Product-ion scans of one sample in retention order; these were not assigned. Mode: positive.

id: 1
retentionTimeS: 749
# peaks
502.3642:17
516.2523:42
517.2495:9
528.3054:12
653.5204:25
654.5374:9
680.3922:46
681.4059:16
736.5875:9
737.5084:82
738.5952:26
739.6755:18
740.5285:42
741.5046:24
742.6641:10
765.7676:9
766.5371:100
767.5508:51
768.4571:15
782.5420:8
788.6519:12
793.5007:8
794.5854:31
795.5803:12
812.6337:9
813.5422:13
816.6576:9
819.7041:19

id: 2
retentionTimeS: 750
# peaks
435.9988:10
502.2539:20
503.2366:11
516.2421:31
528.2213:14
653.5167:30
654.5476:13
680.3592:49
681.5123:23
682.3624:9
735.4419:11
736.5023:14
737.5826:88
738.5917:27
740.5078:32
741.4299:25
765.6293:20
766.5213:100
767.4761:40
768.4760:22
769.5327:10
788.6668:11
792.6205:11
794.5630:37
795.6542:10
812.5404:9
819.6465:9
840.5939:16

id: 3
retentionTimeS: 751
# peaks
407.0555:12
502.2134:39
503.1951:15
516.3165:37
517.2094:14
528.2272:13
530.3315:29
653.4620:29
680.4044:85
681.4570:34
736.6155:16
737.5504:84
738.5215:25
739.5808:34
740.5079:50
741.4962:34
752.4545:14
765.6077:20
766.5258:100
767.5624:44
768.5842:25
788.5299:23
793.6519:15
794.5646:49
795.5426:22
812.5400:14
813.4923:11
816.4927:14

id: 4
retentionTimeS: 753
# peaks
472.3526:10
502.0585:19
516.1841:59
528.1680:13
610.3358:14
653.3693:27
680.3738:74
681.5328:24
736.6030:19
737.5798:73
738.5023:25
739.6656:15
740.4882:64
742.0760:14
765.8334:25
766.5449:100
767.5028:35
768.6137:16
769.6573:10
792.5546:10
793.6923:12
794.6069:11
795.6201:17
812.5977:15
813.4836:10
819.6509:10
820.5969:11
841.5118:11

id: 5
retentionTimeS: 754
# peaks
458.8404:8
502.2207:26
516.2230:39
528.2635:22
653.4506:30
654.4600:9
680.3907:59
681.3800:18
709.5949:10
736.5094:12
737.5652:94
738.5149:45
739.5350:13
740.4628:43
741.5450:20
756.6356:9
765.5609:24
766.5687:100
767.5472:40
768.5675:29
769.6780:11
788.6136:13
794.5630:28
795.4898:13
812.5273:10
813.5272:11
819.7872:8
828.5670:9

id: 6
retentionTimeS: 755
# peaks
428.7505:10
502.3198:20
516.2451:44
517.0974:13
528.2502:13
530.2418:19
624.1702:13
653.4698:43
654.4263:25
680.3792:98
681.2407:26
682.5064:13
737.5190:76
738.5637:58
739.5737:15
740.5278:74
741.5944:29
765.4863:18
766.5074:100
767.4893:38
768.6259:18
769.6373:14
782.5022:10
788.2252:16
792.5707:20
794.5638:44
795.6169:14
812.5042:11

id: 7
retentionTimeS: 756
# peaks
502.1177:29
503.2659:11
516.3892:44
528.2156:20
530.3437:10
579.3350:10
653.5045:30
654.4432:10
680.4425:84
681.3643:24
736.4702:13
737.5464:81
738.5464:52
739.5322:19
740.5201:50
741.4880:29
765.5338:15
766.4996:100
767.4966:39
768.6917:22
782.5228:13
788.5947:13
794.6057:16
795.5123:17
812.4965:17
814.5722:14
816.5839:17
819.8433:17

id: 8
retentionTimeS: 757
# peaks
502.2513:19
516.1964:38
528.4233:8
531.3337:12
653.4406:41
680.3928:63
681.3829:20
685.3306:10
735.4172:9
736.6375:10
737.5267:100
738.6072:36
739.5885:16
740.5319:47
741.5351:19
752.5872:10
765.7348:23
766.4930:91
767.5676:38
768.6718:24
788.5925:13
792.5458:10
794.6281:51
795.5742:18
812.5085:17
816.5370:14
819.4965:10
840.7139:13

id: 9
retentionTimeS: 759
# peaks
502.1943:32
516.1791:33
517.3889:11
528.2355:11
530.3478:12
578.7644:11
653.3751:27
654.4526:11
680.4274:77
681.3572:33
682.4653:11
737.5517:100
738.5308:35
739.5250:11
740.5217:46
741.4625:18
765.6064:18
766.5314:84
767.4664:31
768.5840:24
788.6324:12
789.4661:10
793.5149:11
794.5756:31
795.5882:22
812.4670:22
816.5579:11
819.7455:16

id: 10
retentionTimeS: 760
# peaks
481.1213:13
502.2975:23
503.2896:15
516.2553:41
517.3729:12
530.4477:12
653.5440:42
654.4001:20
666.7982:15
680.4074:70
681.3309:32
728.1161:13
737.5099:79
738.6226:55
739.6005:16
740.4599:79
741.5062:19
752.6815:15
765.5171:23
766.5225:100
767.4939:65
768.5656:46
769.5085:17
794.5827:24
795.5285:13
812.6270:16
816.5755:17
819.6147:14

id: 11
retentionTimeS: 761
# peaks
502.2383:39
503.3520:10
516.2676:29
528.3785:13
574.2263:10
653.4378:28
679.5538:10
680.3788:48
681.2429:12
737.6538:90
738.5226:38
739.3928:16
740.4830:57
752.5383:11
755.0733:11
765.5328:10
766.5372:100
767.5527:47
780.4279:10
782.2527:10
792.5131:15
794.6617:25
795.5923:17
796.6021:12
812.6044:26
816.5842:14
819.6674:26
840.6220:13

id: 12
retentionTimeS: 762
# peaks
461.1854:15
501.9881:18
516.3193:33
653.4002:41
654.5116:23
680.4364:60
681.3204:32
682.3369:15
725.5961:11
735.6000:17
736.4534:21
737.5506:100
738.5168:50
739.4053:15
740.5040:64
741.6025:28
765.6037:19
766.5347:91
767.5764:55
768.6309:12
788.4767:21
792.6321:16
794.5831:60
812.7260:16
817.5602:14
819.7147:12
823.5907:11
840.5576:12

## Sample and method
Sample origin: Mus musculus
Mass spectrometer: TSQ Altis
Sample: treatment: control diet (OpenStandard Diet); material: cerebrum (brain); chromatography: None (Direct infusion); sample source: Cerebrum
Dataset: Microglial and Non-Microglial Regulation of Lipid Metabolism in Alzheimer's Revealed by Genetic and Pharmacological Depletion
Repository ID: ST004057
